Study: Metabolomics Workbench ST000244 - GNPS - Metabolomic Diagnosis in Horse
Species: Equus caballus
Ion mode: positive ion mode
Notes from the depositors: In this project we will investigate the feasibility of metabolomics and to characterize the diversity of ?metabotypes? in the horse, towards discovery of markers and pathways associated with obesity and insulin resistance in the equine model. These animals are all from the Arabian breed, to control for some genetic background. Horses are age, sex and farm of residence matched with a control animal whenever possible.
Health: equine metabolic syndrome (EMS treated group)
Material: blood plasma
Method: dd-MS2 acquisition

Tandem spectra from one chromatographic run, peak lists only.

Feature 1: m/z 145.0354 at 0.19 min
[56.9657]=54;
[84.9604]=999;
[85.9637]=26;
[97.0080]=32;
[102.9708]=244;
[120.9812]=125;
[121.9667]=36;
[122.0196]=308;
[128.0195]=36;
[138.9920]=20

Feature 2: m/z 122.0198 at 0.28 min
[56.9656]=112;
[62.9297]=20;
[67.0549]=32;
[78.9975]=26;
[79.0548]=299;
[81.0705]=21;
[84.9603]=851;
[85.9637]=26;
[86.9933]=21;
[93.0703]=19;
[94.0654]=29;
[95.0497]=104;
[96.0447]=26;
[97.0080]=282;
[99.0037]=72;
[102.9706]=207;
[105.0036]=125;
[105.0338]=320;
[122.0194]=999

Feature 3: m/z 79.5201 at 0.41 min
[56.9656]=999;
[58.5054]=45;
[67.5106]=294;
[76.5158]=474

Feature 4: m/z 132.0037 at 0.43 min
[56.9657]=26;
[72.9379]=999;
[84.9604]=114;
[90.9483]=673;
[99.0037]=38;
[102.9706]=33;
[105.0037]=37;
[108.9588]=240;
[113.9641]=360;
[122.0198]=85

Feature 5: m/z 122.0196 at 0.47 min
[56.9656]=115;
[62.9299]=21;
[78.9977]=23;
[79.0549]=136;
[84.9603]=999;
[85.9637]=35;
[86.9934]=43;
[95.0498]=53;
[97.0081]=262;
[99.0038]=56;
[102.9707]=248;
[105.0037]=143;
[105.0340]=157;
[122.0195]=886

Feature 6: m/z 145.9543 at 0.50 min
[56.9656]=49;
[68.9828]=38;
[84.9604]=512;
[85.9637]=189;
[86.9564]=199;
[86.9647]=110;
[86.9933]=57;
[90.9482]=62;
[97.0081]=93;
[99.0038]=262;
[99.0446]=48;
[100.0249]=346;
[102.9707]=131;
[103.9562]=41;
[104.9670]=41;
[105.0038]=393;
[108.9585]=40;
[116.9665]=309;
[117.9589]=50;
[117.9667]=42;
[118.0353]=386;
[118.0656]=58;
[118.9683]=42;
[119.0363]=49;
[120.9810]=50;
[121.9667]=152;
[122.0196]=740;
[123.0143]=174;
[123.9647]=187;
[124.0149]=263;
[126.9722]=33;
[128.0196]=999;
[129.0203]=60;
[135.9695]=38;
[136.0459]=198;
[142.0255]=59

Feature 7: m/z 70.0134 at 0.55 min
[53.0030]=33;
[56.9657]=999;
[67.5107]=328

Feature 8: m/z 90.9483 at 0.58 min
[56.9657]=999;
[60.9586]=33;
[71.0300]=35;
[72.0814]=21;
[72.9379]=26;
[79.0186]=62;
[80.0350]=24;
[88.0238]=115

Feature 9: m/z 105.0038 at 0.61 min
[68.9830]=745;
[69.9838]=92;
[86.9934]=999;
[87.9941]=99;
[105.0039]=776

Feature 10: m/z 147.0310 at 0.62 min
[68.9829]=83;
[82.0145]=79;
[84.0816]=57;
[84.9605]=26;
[86.9933]=184;
[87.9940]=48;
[88.9532]=67;
[88.9909]=41;
[100.0249]=376;
[101.0257]=100;
[102.0225]=83;
[105.0038]=340;
[106.0046]=88;
[107.0014]=68;
[110.0091]=94;
[111.0099]=28;
[112.0067]=26;
[118.0353]=322;
[119.0369]=75;
[120.0328]=78;
[123.0142]=92;
[124.0150]=24;
[125.0116]=22;
[128.0196]=999;
[129.0206]=303;
[130.0169]=258;
[136.0457]=137;
[137.0486]=32;
[138.0430]=36;
[147.0316]=129

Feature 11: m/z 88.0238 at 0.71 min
[56.9657]=999;
[58.0660]=28;
[60.0452]=39;
[70.0295]=44;
[79.0187]=38;
[88.0235]=39

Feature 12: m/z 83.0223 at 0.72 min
[55.0552]=238;
[56.0504]=999

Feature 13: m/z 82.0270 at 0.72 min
[52.0044]=88;
[53.0395]=999;
[55.0551]=937;
[79.0550]=102

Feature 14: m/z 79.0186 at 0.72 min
[50.1719]=54;
[56.4067]=62;
[56.9657]=245;
[58.5960]=52;
[59.7102]=48;
[60.0453]=999;
[61.0404]=239;
[76.5162]=86;
[77.1540]=49

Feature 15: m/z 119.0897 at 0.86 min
[58.0660]=817;
[59.0738]=999;
[60.0772]=72;
[70.0660]=115;
[119.0900]=829

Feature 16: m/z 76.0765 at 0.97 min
[56.9657]=80;
[58.0297]=33;
[58.0661]=999;
[59.0739]=985;
[60.0774]=20;
[76.0765]=377

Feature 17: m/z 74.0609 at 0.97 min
[56.0504]=243;
[56.9657]=97;
[57.0344]=197;
[58.0296]=29;
[58.0378]=5;
[59.0376]=7;
[72.0452]=6;
[74.0608]=999

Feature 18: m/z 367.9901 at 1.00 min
[64.0166]=35;
[68.0701]=35;
[85.9199]=31;
[106.0508]=44;
[122.9379]=42;
[123.9712]=32;
[133.9659]=34;
[158.9602]=60;
[181.9518]=71;
[182.9601]=40;
[196.9751]=201;
[196.9987]=42;
[207.9915]=75;
[208.7757]=37;
[220.9990]=39;
[222.9547]=260;
[234.0049]=46;
[236.0227]=70;
[236.9709]=143;
[238.0015]=67;
[239.0095]=413;
[240.0128]=44;
[251.9802]=55;
[264.9882]=999;
[265.9904]=61;
[279.0042]=157;
[280.0120]=52;
[282.9993]=221;
[322.9947]=70;
[323.9998]=56

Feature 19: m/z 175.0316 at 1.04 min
[56.9657]=53;
[70.0659]=49;
[84.0815]=67;
[112.0762]=999;
[113.0797]=21;
[129.1027]=32;
[130.0336]=23;
[139.0392]=232;
[148.0446]=101;
[152.0288]=45;
[161.0341]=26;
[166.0258]=49;
[175.0317]=470

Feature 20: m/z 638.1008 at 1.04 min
[132.0659]=159;
[160.0607]=999;
[247.0930]=37;
[293.0980]=244;
[303.0286]=32;
[347.0178]=47

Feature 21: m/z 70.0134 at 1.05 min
[56.9657]=999;
[67.5068]=38;
[67.5107]=258

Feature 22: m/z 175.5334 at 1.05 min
[56.9657]=60;
[70.0660]=29;
[84.0815]=78;
[112.0761]=999;
[113.0795]=82;
[125.0419]=24;
[129.1025]=28;
[130.0340]=29;
[130.0498]=25;
[139.0391]=256;
[148.0444]=93;
[152.0288]=75;
[161.0344]=26;
[166.0260]=90

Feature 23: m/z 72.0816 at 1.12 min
[53.0395]=33;
[55.0552]=999;
[56.0504]=63;
[57.0582]=316;
[72.0816]=432

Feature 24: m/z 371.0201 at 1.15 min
[101.8772]=24;
[116.9664]=40;
[127.9832]=22;
[141.9983]=107;
[146.8090]=21;
[156.0138]=42;
[181.0454]=35;
[183.0249]=54;
[183.0611]=28;
[195.0249]=33;
[195.0606]=26;
[197.0766]=224;
[199.0562]=130;
[201.0715]=47;
[213.0708]=26;
[215.0872]=418;
[216.0897]=26;
[249.0355]=116;
[267.0457]=999;
[268.0482]=108;
[284.2945]=25;
[285.0574]=173;
[293.0243]=106;
[311.0358]=560;
[312.0373]=38;
[331.7173]=25;
[337.0154]=46;
[353.0274]=31;
[355.0262]=100;
[356.0222]=31

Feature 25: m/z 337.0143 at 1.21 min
[58.0661]=23;
[116.9663]=28;
[132.0034]=84;
[138.0526]=60;
[141.9982]=176;
[153.9982]=42;
[156.0137]=64;
[175.0456]=25;
[178.0092]=47;
[195.0243]=85;
[197.0399]=24;
[197.0766]=542;
[198.0786]=50;
[199.0570]=22;
[203.0776]=108;
[204.0245]=271;
[214.0914]=64;
[215.0873]=999;
[216.0891]=65;
[217.0567]=51;
[221.0882]=48;
[223.0563]=44;
[224.0630]=78;
[233.0511]=53;
[241.0667]=54;
[247.0665]=22;
[249.0359]=76;
[266.0482]=23;
[267.0458]=742;
[268.0490]=103;
[279.0560]=153;
[285.0570]=73;
[289.0613]=62;
[293.0256]=27;
[311.0359]=119;
[317.0569]=176

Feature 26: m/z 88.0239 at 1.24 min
[56.9657]=999;
[60.0453]=22;
[77.0136]=26;
[79.0186]=47;
[86.0188]=23;
[88.0238]=87

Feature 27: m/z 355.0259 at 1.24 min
[116.9663]=26;
[141.9981]=94;
[156.0135]=30;
[195.0247]=65;
[197.0765]=335;
[199.0559]=50;
[207.0228]=20;
[215.0872]=516;
[216.0874]=27;
[241.0652]=35;
[249.0346]=114;
[267.0457]=999;
[268.0474]=141;
[285.0562]=155;
[293.0250]=108;
[311.0358]=458;
[312.0370]=75;
[337.0144]=26;
[355.0260]=89

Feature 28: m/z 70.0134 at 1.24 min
[50.0539]=49;
[56.9657]=999;
[58.5053]=72;
[59.2367]=45;
[67.5107]=225;
[68.0502]=53

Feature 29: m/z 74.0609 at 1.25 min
[55.0553]=11;
[55.9353]=8;
[56.0504]=232;
[56.0584]=38;
[56.9432]=31;
[56.9657]=229;
[57.0344]=227;
[58.0296]=34;
[59.0372]=9;
[74.0609]=999

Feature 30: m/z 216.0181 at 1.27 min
[56.9657]=33;
[84.9604]=999;
[102.0560]=23;
[102.9709]=249;
[120.9813]=81;
[130.0509]=25;
[157.0977]=22;
[165.0075]=27;
[178.9684]=62;
[186.0878]=46;
[188.9254]=105;
[189.0870]=21;
[196.9792]=354

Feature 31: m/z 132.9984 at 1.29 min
[56.9656]=62;
[72.9380]=203;
[84.9965]=58;
[86.0609]=26;
[88.0399]=22;
[90.9482]=52;
[94.0016]=483;
[94.9995]=24;
[103.0069]=999;
[104.0049]=51;
[112.0120]=238;
[113.0100]=25;
[113.9642]=81;
[113.9896]=27;
[116.9953]=26;
[122.9949]=28;
[132.9981]=129

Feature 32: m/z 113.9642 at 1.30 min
[56.9657]=30;
[62.9908]=33;
[68.0503]=22;
[72.9380]=104;
[84.9963]=41;
[86.0721]=47;
[90.9485]=23;
[94.0016]=444;
[95.0167]=180;
[103.0069]=999;
[112.0120]=221

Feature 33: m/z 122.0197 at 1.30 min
[56.9657]=139;
[57.0344]=29;
[59.0376]=20;
[65.0064]=26;
[78.9978]=32;
[79.0550]=63;
[84.9604]=893;
[85.9639]=19;
[86.9935]=33;
[94.0016]=176;
[95.0498]=44;
[95.0610]=41;
[97.0082]=297;
[99.0037]=69;
[102.9708]=211;
[103.0069]=270;
[105.0038]=155;
[105.0341]=75;
[112.0121]=46;
[122.0196]=999

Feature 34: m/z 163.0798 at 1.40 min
[56.9657]=34;
[84.9606]=999;
[98.0972]=31;
[98.9873]=22;
[99.0448]=32;
[100.0764]=231;
[101.0798]=24;
[102.9709]=268;
[116.9737]=34;
[116.9976]=37;
[117.0552]=28;
[117.9806]=71;
[118.9680]=67;
[119.9757]=111;
[120.9814]=119;
[125.9869]=28;
[135.0083]=49;
[138.9922]=21;
[139.9828]=54;
[143.9971]=61;
[144.0661]=22;
[163.0797]=84

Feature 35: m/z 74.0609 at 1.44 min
[50.9234]=7;
[55.9353]=17;
[56.0504]=233;
[56.9430]=45;
[56.9657]=305;
[57.0344]=239;
[58.0296]=39;
[62.9006]=7;
[64.0625]=7;
[74.0609]=999

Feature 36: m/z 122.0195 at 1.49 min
[56.9657]=133;
[79.0550]=41;
[84.9604]=999;
[85.9635]=22;
[86.9934]=32;
[95.0498]=26;
[97.0082]=171;
[99.0039]=34;
[102.9708]=248;
[105.0038]=146;
[105.0337]=37;
[122.0196]=554

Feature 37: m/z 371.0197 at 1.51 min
[107.0040]=62;
[116.9678]=80;
[141.9983]=107;
[183.0242]=74;
[197.0766]=148;
[199.0558]=136;
[209.9655]=60;
[215.0872]=526;
[249.0351]=105;
[267.0455]=999;
[268.0467]=82;
[285.0556]=110;
[293.0259]=77;
[311.0345]=665

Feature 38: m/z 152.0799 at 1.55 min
[56.9657]=59;
[73.9036]=37;
[74.9321]=41;
[78.9975]=39;
[82.0658]=39;
[83.0499]=82;
[84.9603]=59;
[88.9532]=294;
[92.9009]=278;
[95.0502]=58;
[97.0082]=999;
[105.0041]=89;
[106.9639]=59;
[106.9924]=77;
[107.0499]=141;
[107.0861]=46;
[119.9740]=36;
[125.0030]=829;
[128.0201]=66;
[128.9786]=175;
[131.9750]=46;
[133.9276]=66;
[134.9577]=53;
[137.9834]=413;
[152.0811]=37

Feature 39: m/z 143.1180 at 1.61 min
[56.9657]=37;
[84.0815]=65;
[84.9603]=999;
[102.9707]=168;
[120.9812]=42;
[143.1180]=279

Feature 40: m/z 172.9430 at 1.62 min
[54.9219]=77;
[56.9658]=468;
[84.9606]=999;
[85.9462]=106;
[90.9040]=190;
[99.0037]=118;
[102.9708]=323;
[117.9782]=87;
[118.9437]=76;
[119.9509]=107;
[122.0200]=146;
[125.9651]=101;
[126.9725]=159;
[128.0197]=133;
[131.9306]=134;
[131.9512]=195;
[136.9317]=129;
[140.9515]=88;
[144.9826]=170;
[148.9765]=98;
[149.9406]=920;
[149.9614]=698;
[150.0150]=182;
[154.9315]=125;
[154.9424]=421;
[155.9749]=167;
[163.9681]=92;
[167.9724]=90;
[172.9417]=603
